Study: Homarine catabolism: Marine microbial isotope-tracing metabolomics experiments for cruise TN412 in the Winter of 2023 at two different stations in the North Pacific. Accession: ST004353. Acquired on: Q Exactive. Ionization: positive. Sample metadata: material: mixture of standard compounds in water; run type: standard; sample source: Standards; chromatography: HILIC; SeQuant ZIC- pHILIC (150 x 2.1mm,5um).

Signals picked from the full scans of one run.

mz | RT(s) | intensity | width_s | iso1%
106.053 | 356 | 2.2e4 | 16 | -
226.054 | 357 | 2.4e4 | 23 | -
148.112 | 357 | 2.2e4 | 16 | -
70.066 | 358 | 9.6e4 | 18 | -
275.091 | 358 | 4.2e4 | 19 | -
106.066 | 358 | 3.4e4 | 13 | -
445.165 | 358 | 3.0e4 | 32 | -
355.368 | 358 | 2.3e4 | 10 | -
112.062 | 359 | 5.8e4 | 12 | -
112.421 | 359 | 4.1e4 | 9 | -
217.089 | 359 | 3.8e4 | 43 | -
111.067 | 359 | 2.9e4 | 27 | -
65.027 | 359 | 2.9e4 | 46 | -
167.107 | 359 | 2.5e4 | 20 | -
165.068 | 359 | 2.4e4 | 16 | -
92.058 | 360 | 2.2e4 | 7 | -
80.050 | 361 | 9.7e4 | 83 | -
233.112 | 361 | 3.1e4 | 59 | -
330.264 | 361 | 2.3e4 | 11 | -
107.086 | 361 | 2.1e4 | 7 | -
216.095 | 362 | 5.1e4 | 24 | -
128.954 | 362 | 4.1e4 | 22 | -
358.234 | 362 | 3.3e4 | 18 | -
332.185 | 362 | 3.1e4 | 11 | -
225.124 | 362 | 2.8e4 | 10 | -
401.248 | 362 | 2.6e4 | 9 | -
123.117 | 362 | 2.4e4 | 14 | -
336.326 | 363 | 7.0e4 | 99 | -
84.056 | 363 | 5.1e4 | 8 | -
166.098 | 363 | 4.9e4 | 6 | -
97.040 | 363 | 3.3e4 | 15 | -
315.158 | 363 | 2.7e4 | 6 | -
79.042 | 363 | 2.2e4 | 9 | -
110.072 | 364 | 9.0e4 | 5 | -
97.076 | 364 | 8.6e4 | 4 | -
112.024 | 364 | 3.5e4 | 62 | -
115.095 | 364 | 3.4e4 | 39 | -
164.136 | 364 | 3.1e4 | 5 | -
114.113 | 364 | 2.5e4 | 7 | -
227.189 | 364 | 2.1e4 | 12 | -
132.102 | 364 | 2.1e4 | 10 | -
213.093 | 365 | 4.8e4 | 9 | -
163.061 | 365 | 4.2e4 | 16 | -
95.044 | 365 | 3.4e4 | 27 | -
93.022 | 366 | 5.9e4 | 51 | -
193.002 | 366 | 2.8e4 | 7 | -
143.082 | 367 | 1.1e5 | 19 | -
157.097 | 367 | 3.1e4 | 24 | -
199.169 | 369 | 5.0e4 | 14 | -
163.075 | 369 | 4.4e4 | 59 | -
159.030 | 369 | 4.3e4 | 9 | -
136.112 | 370 | 3.7e4 | 12 | -
288.944 | 370 | 3.5e4 | 18 | -
228.123 | 370 | 4.5e4 | 28 | -
199.181 | 370 | 3.1e4 | 41 | -
219.048 | 370 | 3.1e4 | 15 | -
112.421 | 371 | 4.6e4 | 17 | -
124.009 | 371 | 3.1e4 | 12 | -
379.009 | 372 | 9.9e4 | 20 | -
217.107 | 372 | 4.8e4 | 17 | -
401.003 | 373 | 5.9e4 | 14 | -
165.114 | 373 | 5.0e4 | 25 | -
117.102 | 373 | 3.8e4 | 66 | -
256.166 | 374 | 6.4e4 | 101 | -
383.217 | 375 | 9.0e4 | 22 | -
379.021 | 375 | 8.6e4 | 18 | -
231.028 | 375 | 7.5e4 | 21 | -
185.059 | 375 | 6.7e4 | 17 | -
313.143 | 375 | 5.2e4 | 15 | -
171.138 | 375 | 4.2e4 | 9 | -
180.159 | 376 | 8.3e4 | 102 | -
234.185 | 376 | 6.1e4 | 37 | -
226.180 | 376 | 5.0e4 | 13 | -
423.084 | 376 | 4.5e4 | 20 | -
131.118 | 376 | 4.4e4 | 14 | -
401.102 | 377 | 1.0e5 | 9 | -
315.158 | 377 | 5.2e4 | 9 | -
374.054 | 378 | 1.0e5 | 15 | -
91.030 | 378 | 8.9e4 | 115 | -
257.153 | 378 | 7.7e4 | 14 | -
421.105 | 378 | 6.9e4 | 22 | -
290.269 | 379 | 5.1e4 | 78 | -
93.058 | 380 | 1.1e5 | 16 | -
136.112 | 380 | 5.7e4 | 5 | -
78.035 | 380 | 5.3e4 | 17 | -
213.093 | 380 | 6.7e4 | 6 | -
96.045 | 382 | 1.0e5 | 15 | -
137.635 | 382 | 7.6e4 | 19 | -
423.182 | 382 | 6.3e4 | 25 | -
119.061 | 383 | 9.2e4 | 18 | -
138.477 | 383 | 6.8e4 | 15 | -
116.017 | 383 | 6.7e4 | 6 | -
263.114 | 384 | 1.1e5 | 15 | -
125.700 | 384 | 6.1e4 | 22 | -
111.805 | 384 | 4.5e4 | 5 | -
96.081 | 385 | 1.1e5 | 51 | -
215.088 | 385 | 7.1e4 | 17 | -
227.187 | 385 | 5.9e4 | 13 | -
497.136 | 386 | 8.7e4 | 23 | -
456.066 | 386 | 8.3e4 | 15 | -
415.295 | 386 | 6.0e4 | 26 | -
124.012 | 386 | 5.5e4 | 15 | -
290.269 | 386 | 5.2e4 | 44 | -
199.181 | 386 | 5.1e4 | 27 | -
130.159 | 387 | 9.0e4 | 20 | -
428.276 | 387 | 7.4e4 | 17 | -
124.103 | 388 | 8.0e4 | 20 | -
163.123 | 388 | 7.6e4 | 23 | -
116.107 | 388 | 6.3e4 | 13 | -
79.055 | 389 | 7.4e4 | 21 | -
430.130 | 390 | 8.1e4 | 15 | -
84.064 | 390 | 5.1e4 | 19 | -
333.184 | 391 | 1.1e5 | 17 | -
128.073 | 391 | 1.1e5 | 18 | -
102.047 | 391 | 7.2e4 | 23 | -
177.055 | 391 | 5.0e4 | 17 | -
77.039 | 392 | 1.0e5 | 16 | -
343.296 | 393 | 6.8e4 | 14 | -
116.017 | 393 | 5.7e4 | 24 | -
147.100 | 393 | 5.8e4 | 17 | -
140.107 | 393 | 4.9e4 | 11 | -
289.041 | 394 | 8.5e4 | 17 | -
459.431 | 395 | 6.2e4 | 13 | -
267.059 | 395 | 6.2e4 | 15 | -
226.180 | 395 | 5.2e4 | 12 | -
82.066 | 396 | 4.1e4 | 22 | -
261.121 | 397 | 6.6e4 | 33 | -
217.107 | 397 | 6.4e4 | 15 | -
313.176 | 398 | 1.0e5 | 198 | -
123.094 | 398 | 8.4e4 | 20 | -
349.099 | 398 | 5.7e4 | 14 | -
111.805 | 398 | 4.3e4 | 20 | -
112.421 | 398 | 3.6e4 | 6 | -
158.081 | 398 | 3.6e4 | 10 | -
475.141 | 398 | 3.5e4 | 11 | -
384.358 | 398 | 2.9e4 | 42 | -
198.185 | 399 | 5.3e4 | 10 | -
139.988 | 399 | 3.9e4 | 33 | -
266.007 | 399 | 3.1e4 | 19 | -
193.134 | 400 | 8.9e4 | 35 | -
302.065 | 400 | 6.0e4 | 12 | -
132.066 | 400 | 3.8e4 | 23 | -
248.170 | 401 | 7.5e4 | 29 | -
166.098 | 401 | 4.2e4 | 33 | -
340.349 | 401 | 3.9e4 | 5 | -
285.200 | 401 | 3.2e4 | 9 | -
131.118 | 401 | 2.9e4 | 6 | -
223.097 | 402 | 4.6e4 | 8 | -
313.143 | 402 | 4.5e4 | 27 | -
195.088 | 402 | 3.7e4 | 30 | -
152.057 | 403 | 2.8e4 | 6 | -
112.025 | 403 | 2.7e4 | 23 | -
142.086 | 404 | 8.9e4 | 54 | -
445.165 | 404 | 5.9e4 | 50 | -
98.985 | 404 | 4.4e4 | 18 | -
171.138 | 404 | 3.5e4 | 20 | -
96.045 | 404 | 3.0e4 | 20 | -
97.040 | 404 | 2.5e4 | 23 | -
193.095 | 404 | 8.8e4 | 37 | -
236.073 | 404 | 6.4e4 | 15 | -
338.056 | 404 | 5.9e4 | 60 | -
355.934 | 405 | 5.9e4 | 50 | -
153.139 | 405 | 3.4e4 | 23 | -
159.030 | 406 | 3.1e4 | 12 | -
110.072 | 407 | 3.8e4 | 22 | -
251.985 | 408 | 9.3e4 | 73 | -
165.114 | 408 | 5.1e4 | 33 | -
227.187 | 408 | 2.7e4 | 6 | -
181.122 | 408 | 2.4e4 | 9 | -
354.099 | 409 | 3.4e4 | 19 | -
245.150 | 409 | 3.2e4 | 10 | -
128.071 | 409 | 3.1e4 | 16 | -
108.081 | 409 | 2.8e4 | 20 | -
76.040 | 409 | 2.5e4 | 8 | -
170.129 | 409 | 2.2e4 | 11 | -
106.066 | 410 | 2.5e4 | 21 | -
213.094 | 411 | 5.1e4 | 14 | -
88.051 | 411 | 4.1e4 | 59 | -
168.069 | 411 | 3.1e4 | 14 | -
109.076 | 411 | 3.0e4 | 7 | -
230.140 | 411 | 2.7e4 | 10 | -
282.030 | 411 | 2.5e4 | 9 | -
318.155 | 411 | 2.2e4 | 7 | -
340.348 | 413 | 2.8e4 | 14 | -
285.200 | 413 | 2.6e4 | 14 | -
65.027 | 413 | 2.4e4 | 12 | -
161.096 | 414 | 8.4e4 | 65 | -
165.139 | 414 | 3.2e4 | 16 | -
143.082 | 414 | 3.0e4 | 19 | -
244.118 | 414 | 2.5e4 | 7 | -
128.954 | 415 | 7.3e4 | 47 | -
365.207 | 415 | 3.7e4 | 25 | -
102.128 | 415 | 2.7e4 | 24 | -
316.285 | 415 | 2.3e4 | 6 | -
357.098 | 416 | 3.1e4 | 22 | -
180.102 | 416 | 2.6e4 | 15 | -
127.087 | 416 | 2.2e4 | 7 | -
278.202 | 416 | 2.2e4 | 6 | -
198.124 | 416 | 2.1e4 | 10 | -
399.109 | 417 | 6.0e4 | 14 | -
219.047 | 417 | 2.8e4 | 7 | -
85.077 | 417 | 2.7e4 | 17 | -
439.101 | 417 | 6.6e4 | 37 | -
215.164 | 417 | 3.0e4 | 10 | -
131.118 | 417 | 2.9e4 | 16 | -
154.086 | 418 | 3.8e4 | 19 | -
366.373 | 418 | 2.7e4 | 11 | -
112.051 | 418 | 2.6e4 | 7 | -
148.039 | 418 | 2.4e4 | 16 | -
226.107 | 418 | 2.2e4 | 7 | -
95.019 | 418 | 2.2e4 | 10 | -
227.187 | 419 | 2.1e4 | 6 | -
84.064 | 420 | 3.3e4 | 18 | -
276.093 | 420 | 2.2e4 | 14 | -
424.263 | 420 | 2.2e4 | 11 | -
484.057 | 420 | 2.0e4 | 14 | -
383.400 | 421 | 7.1e4 | 53 | -
172.097 | 421 | 4.0e4 | 20 | -
185.077 | 421 | 2.7e4 | 13 | -
294.952 | 422 | 7.7e4 | 65 | -
95.050 | 422 | 6.5e4 | 56 | -
112.421 | 422 | 4.3e4 | 17 | -
212.033 | 422 | 4.1e4 | 49 | -
118.123 | 423 | 4.4e4 | 30 | -
266.007 | 423 | 3.0e4 | 6 | -
97.065 | 425 | 3.0e4 | 16 | -
101.071 | 425 | 2.6e4 | 30 | -
147.080 | 426 | 3.1e4 | 22 | -
89.060 | 427 | 3.4e4 | 16 | -
355.368 | 427 | 3.2e4 | 33 | -
225.123 | 427 | 2.8e4 | 19 | -
128.107 | 428 | 6.9e4 | 20 | -
158.081 | 428 | 4.7e4 | 43 | -
111.067 | 428 | 3.8e4 | 20 | -
396.037 | 428 | 3.6e4 | 29 | -
151.097 | 428 | 3.2e4 | 23 | -
150.027 | 428 | 2.8e4 | 16 | -
258.135 | 429 | 1.1e5 | 16 | -
135.102 | 429 | 6.3e4 | 31 | -
210.135 | 429 | 5.7e4 | 17 | -
241.004 | 429 | 5.3e4 | 63 | -
423.183 | 429 | 4.7e4 | 27 | -
117.066 | 429 | 3.7e4 | 29 | -
228.123 | 429 | 3.7e4 | 26 | -
142.052 | 429 | 3.2e4 | 17 | -
340.348 | 429 | 3.1e4 | 9 | -
225.146 | 429 | 2.5e4 | 5 | -
259.148 | 430 | 5.9e4 | 6 | -
262.105 | 430 | 5.4e4 | 12 | -
241.113 | 430 | 4.9e4 | 14 | -
360.016 | 430 | 4.8e4 | 12 | -
130.086 | 430 | 4.6e4 | 31 | -
166.050 | 430 | 4.6e4 | 26 | -
152.047 | 430 | 4.4e4 | 36 | -
233.112 | 430 | 4.2e4 | 37 | -
183.101 | 430 | 4.0e4 | 18 | -
109.102 | 430 | 3.7e4 | 41 | -
96.081 | 431 | 7.4e4 | 36 | -
215.088 | 431 | 4.0e4 | 14 | -
163.075 | 431 | 3.5e4 | 34 | -
178.072 | 432 | 8.8e4 | 15 | -
94.040 | 432 | 8.1e4 | 12 | -
137.463 | 432 | 5.9e4 | 10 | -
116.071 | 432 | 5.9e4 | 16 | -
387.026 | 432 | 5.7e4 | 16 | -
136.630 | 432 | 5.4e4 | 14 | -
181.010 | 432 | 5.2e4 | 13 | -
89.072 | 432 | 5.0e4 | 18 | -
370.116 | 432 | 3.8e4 | 11 | -
304.248 | 432 | 3.0e4 | 28 | -
200.054 | 434 | 6.6e4 | 13 | -
139.053 | 434 | 5.8e4 | 13 | -
224.114 | 434 | 4.5e4 | 18 | -
94.546 | 434 | 4.2e4 | 45 | -
157.097 | 434 | 3.8e4 | 22 | -
95.019 | 434 | 3.0e4 | 6 | -
89.108 | 435 | 7.3e4 | 51 | -
296.070 | 435 | 6.6e4 | 9 | -
241.068 | 435 | 5.1e4 | 13 | -
120.972 | 435 | 4.3e4 | 33 | -
492.324 | 435 | 3.4e4 | 29 | -
311.040 | 436 | 4.2e4 | 9 | -
158.154 | 436 | 3.8e4 | 31 | -
139.988 | 436 | 3.0e4 | 5 | -
424.264 | 436 | 2.8e4 | 9 | -
222.113 | 437 | 3.5e4 | 13 | -
261.121 | 438 | 4.1e4 | 17 | -
166.975 | 438 | 3.0e4 | 9 | -
185.077 | 438 | 3.0e4 | 17 | -
139.053 | 439 | 5.3e4 | 5 | -
329.280 | 439 | 4.6e4 | 52 | -
141.113 | 439 | 3.3e4 | 48 | -
89.060 | 439 | 3.0e4 | 17 | -
106.065 | 439 | 2.4e4 | 7 | -
100.040 | 439 | 4.0e4 | 37 | -
97.089 | 439 | 3.5e4 | 63 | -
101.071 | 439 | 3.3e4 | 17 | -
67.042 | 439 | 3.2e4 | 9 | -
82.066 | 439 | 2.9e4 | 12 | -
142.123 | 439 | 2.5e4 | 10 | -
217.089 | 440 | 4.6e4 | 60 | -
114.128 | 440 | 3.5e4 | 21 | -
109.076 | 440 | 3.4e4 | 23 | -
97.040 | 440 | 2.9e4 | 12 | -
153.139 | 440 | 2.8e4 | 28 | -
112.062 | 441 | 4.6e4 | 11 | -
84.064 | 441 | 3.6e4 | 17 | -
262.144 | 441 | 3.0e4 | 12 | -
131.118 | 441 | 2.2e4 | 5 | -
195.088 | 442 | 3.3e4 | 17 | -
215.164 | 442 | 2.7e4 | 6 | -
164.136 | 443 | 3.7e4 | 19 | -
147.080 | 443 | 3.3e4 | 17 | -
236.113 | 443 | 2.9e4 | 9 | -
154.086 | 443 | 2.9e4 | 17 | -
484.057 | 443 | 2.1e4 | 6 | -
172.097 | 444 | 4.0e4 | 12 | -
111.117 | 444 | 3.1e4 | 6 | -
340.029 | 444 | 2.7e4 | 9 | -
187.144 | 444 | 2.7e4 | 6 | -
70.066 | 445 | 8.4e4 | 90 | -
128.082 | 445 | 2.7e4 | 8 | -
101.060 | 445 | 2.7e4 | 9 | -
98.061 | 445 | 2.6e4 | 9 | -
149.060 | 445 | 2.4e4 | 8 | -
111.067 | 446 | 4.5e4 | 17 | -
112.421 | 446 | 3.6e4 | 8 | -
183.028 | 446 | 2.6e4 | 15 | -
256.094 | 447 | 5.1e4 | 39 | -
315.158 | 447 | 3.8e4 | 8 | -
355.369 | 447 | 2.4e4 | 4 | -
207.059 | 447 | 2.2e4 | 11 | -
257.267 | 448 | 3.3e4 | 14 | -
95.044 | 449 | 6.1e4 | 16 | -
186.944 | 449 | 3.2e4 | 40 | -
195.123 | 449 | 2.9e4 | 13 | -
399.145 | 450 | 4.3e4 | 8 | -
165.114 | 450 | 3.7e4 | 20 | -
357.098 | 450 | 3.1e4 | 9 | -
243.593 | 450 | 3.1e4 | 10 | -
310.310 | 450 | 2.5e4 | 9 | -
437.161 | 451 | 9.3e4 | 16 | -
139.123 | 451 | 5.1e4 | 16 | -
111.092 | 451 | 4.3e4 | 24 | -
230.248 | 451 | 4.3e4 | 49 | -
85.077 | 451 | 4.2e4 | 16 | -
83.015 | 451 | 3.7e4 | 17 | -
233.112 | 451 | 3.3e4 | 19 | -
77.073 | 453 | 6.8e4 | 16 | -
244.118 | 453 | 3.2e4 | 19 | -
199.169 | 455 | 5.7e4 | 6 | -
141.066 | 456 | 5.6e4 | 6 | -
219.047 | 456 | 3.3e4 | 18 | -
245.115 | 457 | 5.7e4 | 8 | -
112.359 | 458 | 6.4e4 | 7 | -
135.067 | 458 | 4.9e4 | 14 | -
156.014 | 458 | 4.6e4 | 13 | -
91.042 | 458 | 3.3e4 | 16 | -
326.193 | 459 | 4.1e4 | 7 | -
67.042 | 459 | 3.7e4 | 33 | -
150.007 | 460 | 8.4e4 | 15 | -
345.120 | 460 | 7.0e4 | 13 | -
407.089 | 460 | 6.3e4 | 17 | -
84.064 | 460 | 6.2e4 | 15 | -
69.045 | 460 | 6.1e4 | 15 | -
136.051 | 460 | 5.8e4 | 9 | -
234.056 | 460 | 4.0e4 | 18 | -
238.122 | 460 | 3.9e4 | 5 | -
428.275 | 460 | 3.4e4 | 32 | -
157.097 | 460 | 3.2e4 | 7 | -
237.110 | 461 | 1.0e5 | 14 | -
365.159 | 461 | 6.8e4 | 16 | -
216.073 | 461 | 5.9e4 | 13 | -
248.089 | 461 | 4.6e4 | 17 | -
200.122 | 461 | 6.6e4 | 16 | -
290.269 | 461 | 5.6e4 | 39 | -
107.071 | 461 | 4.7e4 | 100 | -
153.077 | 462 | 6.3e4 | 11 | -
449.385 | 462 | 6.1e4 | 13 | -
77.039 | 462 | 6.0e4 | 19 | -
198.185 | 462 | 4.8e4 | 10 | -
217.107 | 462 | 4.1e4 | 5 | -
158.154 | 462 | 3.4e4 | 22 | -
127.073 | 463 | 8.7e4 | 39 | -
125.108 | 463 | 7.8e4 | 51 | -
235.090 | 463 | 6.9e4 | 18 | -
111.744 | 463 | 6.8e4 | 16 | -
96.081 | 464 | 8.7e4 | 120 | -
343.295 | 464 | 4.9e4 | 16 | -
118.123 | 464 | 3.7e4 | 16 | -
150.027 | 464 | 3.0e4 | 12 | -
171.138 | 465 | 3.5e4 | 17 | -
140.107 | 465 | 3.2e4 | 14 | -
441.103 | 466 | 6.0e4 | 11 | -
100.025 | 467 | 1.0e5 | 41 | -
154.072 | 467 | 4.5e4 | 15 | -
158.081 | 467 | 4.2e4 | 14 | -
166.098 | 467 | 3.8e4 | 9 | -
117.102 | 467 | 3.8e4 | 11 | -
226.180 | 467 | 3.1e4 | 18 | -
